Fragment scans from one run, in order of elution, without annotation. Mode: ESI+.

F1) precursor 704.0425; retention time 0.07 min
m/z 602.011;6%,644.010;100%,645.012;17%,646.011;4%

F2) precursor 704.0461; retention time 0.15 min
m/z 602.027;5%,644.010;100%,645.017;13%

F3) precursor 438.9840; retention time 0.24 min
m/z 80.948;11%,82.944;7%,138.906;4%,140.905;3%,153.986;2%,164.931;9%,191.041;4%,196.865;5%,198.862;6%,199.992;10%,207.014;4%,214.890;2%,255.032;7%,256.819;3%,293.996;4%,323.020;7%,335.016;3%,337.036;3%,381.023;30%,382.020;6%,403.008;100%,404.011;10%

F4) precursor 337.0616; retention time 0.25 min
m/z 96.921;9%,132.003;39%,138.052;14%,146.019;32%,160.035;11%,162.050;7%,164.029;5%,175.045;22%,178.008;27%,189.061;6%,203.076;31%,204.025;68%,217.055;10%,221.052;9%,221.086;5%,233.050;18%,235.064;5%,247.064;8%,261.046;12%,279.056;66%,280.060;6%,337.062;100%

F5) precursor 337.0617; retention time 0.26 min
m/z 132.003;45%,134.018;6%,138.052;15%,146.019;40%,160.034;9%,164.028;5%,175.045;24%,178.009;25%,189.062;6%,203.077;34%,204.024;73%,205.027;5%,217.055;9%,221.052;11%,221.087;7%,233.050;18%,235.066;9%,247.065;7%,261.047;12%,279.056;71%,280.060;6%,337.062;100%

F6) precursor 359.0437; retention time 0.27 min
m/z 126.973;6%,132.003;23%,138.052;4%,146.018;9%,160.036;6%,175.046;6%,178.009;4%,189.060;7%,199.991;31%,203.077;4%,204.024;28%,226.006;7%,243.035;11%,255.032;22%,257.049;17%,269.048;100%,270.052;8%,271.061;4%,283.031;6%,301.038;42%,315.056;6%,359.043;55%

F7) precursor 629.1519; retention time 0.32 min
m/z 138.051;1%,160.061;2%,169.037;1%,204.027;2%,233.053;1%,247.066;1%,258.983;1%,279.053;2%,293.098;2%,315.079;13%,316.083;1%,331.044;2%,337.062;100%,338.065;10%,339.064;1%,393.022;2%

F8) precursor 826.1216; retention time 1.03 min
m/z 146.062;2%,159.092;2%,188.071;43%,189.073;5%,205.097;16%,206.102;3%,249.061;4%,540.004;3%,621.944;2%,622.030;100%,623.028;16%,624.030;3%

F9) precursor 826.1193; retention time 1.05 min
m/z 188.071;33%,189.072;3%,205.097;16%,206.100;2%,249.062;4%,540.005;3%,622.029;100%,623.032;15%,624.027;2%

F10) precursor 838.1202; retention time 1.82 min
m/z 144.082;10%,217.097;33%,218.100;3%,622.027;100%,623.031;13%,624.015;3%

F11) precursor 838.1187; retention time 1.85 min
m/z 144.080;8%,217.095;12%,218.103;4%,327.334;5%,622.029;100%,623.032;12%

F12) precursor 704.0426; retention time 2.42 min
m/z 232.987;6%,644.011;100%,645.016;27%,646.019;5%

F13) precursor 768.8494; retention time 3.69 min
m/z 159.077;18%,175.119;26%,187.071;66%,256.091;12%,274.105;34%,313.115;20%,331.125;17%,428.140;13%,442.157;15%,445.251;72%,446.152;16%,446.254;19%,460.169;16%,574.294;53%,575.298;12%,645.330;100%,646.337;30%,675.820;17%,758.418;66%,759.418;20%,759.837;17%,768.852;39%

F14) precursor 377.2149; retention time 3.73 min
m/z 86.097;4%,175.119;11%,264.070;6%,300.020;5%,300.063;4%,331.210;6%,377.214;100%

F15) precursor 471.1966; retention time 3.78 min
m/z 156.076;7%,254.100;5%,353.090;4%,435.221;5%,468.256;4%,469.174;5%,471.198;100%

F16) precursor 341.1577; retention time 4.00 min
m/z 340.182;25%,341.155;100%

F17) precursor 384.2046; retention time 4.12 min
m/z 89.059;5%,133.089;7%,332.219;4%,381.699;14%,384.205;100%

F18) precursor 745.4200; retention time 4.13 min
m/z 129.053;1%,412.139;1%,745.419;100%

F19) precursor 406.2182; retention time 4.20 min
m/z 246.185;17%,403.710;4%,406.219;100%

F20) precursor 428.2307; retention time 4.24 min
m/z 89.061;3%,133.084;2%,207.055;2%,218.098;2%,277.099;2%,425.717;4%,426.239;2%,428.230;100%

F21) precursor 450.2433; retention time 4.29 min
m/z 89.061;3%,177.112;2%,277.098;2%,290.214;1%,304.190;1%,447.234;5%,447.736;3%,448.243;2%,450.243;100%

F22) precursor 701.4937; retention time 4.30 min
m/z 644.011;4%,645.006;1%,701.494;100%

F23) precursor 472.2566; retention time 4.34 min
m/z 89.060;1%,133.083;1%,144.075;1%,174.069;1%,177.110;1%,288.195;1%,290.212;2%,452.272;1%,455.275;1%,469.255;3%,470.260;1%,472.256;100%

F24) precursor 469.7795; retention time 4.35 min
m/z 133.086;100%,290.220;84%

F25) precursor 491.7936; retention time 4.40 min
m/z 233.028;26%,315.158;23%,320.128;19%,332.226;21%,333.066;23%,355.044;19%,489.158;100%

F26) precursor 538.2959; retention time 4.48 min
m/z 89.061;1%,133.086;2%,134.999;1%,144.075;1%,233.072;1%,535.277;1%,535.318;1%,535.796;1%,536.281;2%,538.296;100%

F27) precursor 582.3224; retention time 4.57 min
m/z 133.087;12%,177.113;5%,582.322;100%

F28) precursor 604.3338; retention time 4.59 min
m/z 133.086;3%,144.078;2%,178.113;2%,604.336;100%

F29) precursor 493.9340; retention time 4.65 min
m/z 133.084;4%,328.221;6%,346.240;12%,492.296;100%,493.931;4%

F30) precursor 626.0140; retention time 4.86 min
m/z 331.958;1%,393.975;1%,414.301;2%,414.979;1%,455.984;1%,456.992;2%,475.996;1%,476.993;2%,477.993;4%,478.992;3%,479.995;1%,540.005;2%,541.008;10%,542.017;2%,558.010;1%,559.021;2%,622.030;15%,623.032;100%,624.035;20%,626.013;1%

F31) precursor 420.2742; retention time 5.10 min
m/z 274.218;48%,275.219;13%,293.231;5%,420.276;100%

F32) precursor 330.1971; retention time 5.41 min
m/z 135.005;3%,203.108;5%,209.111;6%,223.122;4%,314.166;16%,315.171;13%,330.197;100%

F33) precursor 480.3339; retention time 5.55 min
m/z 142.935;4%,250.177;7%,316.264;60%,317.263;11%,318.264;4%,334.273;6%,477.250;9%,478.319;5%,480.333;100%

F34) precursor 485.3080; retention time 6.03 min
m/z 255.128;3%,482.283;4%,483.295;17%,485.310;100%

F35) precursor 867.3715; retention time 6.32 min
m/z 437.197;8%,438.196;2%,453.167;100%,454.171;28%,455.169;12%,456.179;2%,471.173;1%

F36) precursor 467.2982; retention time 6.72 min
m/z 89.059;2%,237.109;2%,394.448;2%,464.278;5%,465.283;14%,467.297;100%

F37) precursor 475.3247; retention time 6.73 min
m/z 126.022;2%,337.274;3%,361.235;6%,475.326;100%

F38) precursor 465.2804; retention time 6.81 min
m/z 80.948;12%,171.105;13%,463.265;47%,465.282;100%

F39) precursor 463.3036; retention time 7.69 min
m/z 165.090;10%,343.222;4%,345.236;16%,346.242;8%,463.303;100%

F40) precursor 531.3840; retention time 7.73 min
m/z 128.955;5%,345.237;5%,531.387;100%

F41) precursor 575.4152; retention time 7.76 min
m/z 209.048;4%,343.223;22%,344.221;4%,575.414;100%

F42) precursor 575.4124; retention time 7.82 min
m/z 343.230;3%,575.413;100%

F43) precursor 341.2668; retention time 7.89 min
m/z 283.263;5%,341.265;100%

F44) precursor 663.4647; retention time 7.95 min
m/z 343.221;28%,344.232;3%,345.238;4%,536.168;3%,661.359;3%,663.462;100%

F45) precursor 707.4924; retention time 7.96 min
m/z 343.220;5%,345.240;14%,391.216;5%,425.281;8%,645.016;5%,707.491;100%

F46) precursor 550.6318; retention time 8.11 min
m/z 181.098;15%,237.158;7%,259.168;7%,298.351;7%,317.208;9%,550.631;100%

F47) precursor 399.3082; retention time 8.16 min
m/z 311.294;13%,312.297;4%,399.308;100%

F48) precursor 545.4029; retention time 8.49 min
m/z 545.402;100%

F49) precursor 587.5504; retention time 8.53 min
m/z 343.223;11%,345.234;6%,587.547;100%

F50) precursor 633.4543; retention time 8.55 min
m/z 64.979;4%,343.221;16%,345.237;18%,519.254;4%,633.455;100%

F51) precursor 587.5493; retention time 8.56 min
m/z 343.218;16%,345.241;16%,346.240;5%,587.548;100%

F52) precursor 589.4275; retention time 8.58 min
m/z 190.925;4%,345.245;8%,587.551;100%,589.431;54%

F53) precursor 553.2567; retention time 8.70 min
m/z 298.348;4%,299.350;2%,419.186;3%,420.189;2%,550.629;100%,551.354;2%,551.631;45%,553.255;83%

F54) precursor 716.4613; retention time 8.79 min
m/z 716.459;100%

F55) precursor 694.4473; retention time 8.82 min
m/z 226.949;3%,691.498;12%,692.498;5%,694.449;100%

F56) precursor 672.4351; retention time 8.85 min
m/z 672.436;100%,672.935;92%

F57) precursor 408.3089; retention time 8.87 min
m/z 81.019;17%,94.027;34%,108.043;9%,122.056;8%,123.064;4%,136.072;18%,137.082;10%,150.089;22%,151.093;4%,164.103;36%,178.121;27%,179.125;4%,192.136;14%,193.141;4%,206.151;26%,221.174;12%,222.178;4%,248.162;15%,250.178;100%,251.183;13%,266.173;36%,267.174;4%

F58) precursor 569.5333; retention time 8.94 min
m/z 97.048;5%,117.073;4%,123.043;7%,131.090;8%,181.083;5%,184.891;7%,197.079;8%,209.079;5%,235.129;5%,281.290;5%,282.280;15%,283.281;14%,310.310;8%,311.314;12%,317.251;9%,551.524;11%,552.535;5%,566.378;7%,566.632;6%,567.375;13%,567.630;7%,569.531;100%

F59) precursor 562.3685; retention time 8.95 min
m/z 123.041;3%,281.293;5%,282.280;21%,283.283;8%,299.305;5%,302.217;2%,309.322;3%,310.309;22%,311.316;3%,327.338;4%,328.350;3%,559.417;25%,560.122;4%,560.369;3%,560.420;12%,560.518;3%,562.370;100%

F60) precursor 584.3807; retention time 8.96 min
m/z 80.945;21%,206.153;17%,221.174;21%,250.177;27%,362.298;16%,584.381;100%

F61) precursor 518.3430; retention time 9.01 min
m/z 140.901;5%,515.395;10%,516.390;5%,518.343;100%

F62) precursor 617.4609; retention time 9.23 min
m/z 269.940;2%,274.936;2%,289.946;2%,291.938;3%,309.953;2%,311.938;3%,331.951;7%,349.968;2%,351.960;5%,353.958;3%,393.971;10%,413.978;5%,415.971;5%,455.990;9%,457.978;3%,475.994;10%,477.990;15%,478.977;3%,538.004;2%,540.007;41%,558.017;9%,617.459;100%

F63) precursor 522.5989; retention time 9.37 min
m/z 80.949;4%,237.111;3%,270.316;3%,522.599;100%

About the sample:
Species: Homo sapiens
Acquired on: maXis
Preparation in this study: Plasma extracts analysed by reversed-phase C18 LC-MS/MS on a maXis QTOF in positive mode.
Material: blood plasma
Method: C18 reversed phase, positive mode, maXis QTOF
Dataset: ONR - Human-Plasma - QTOF
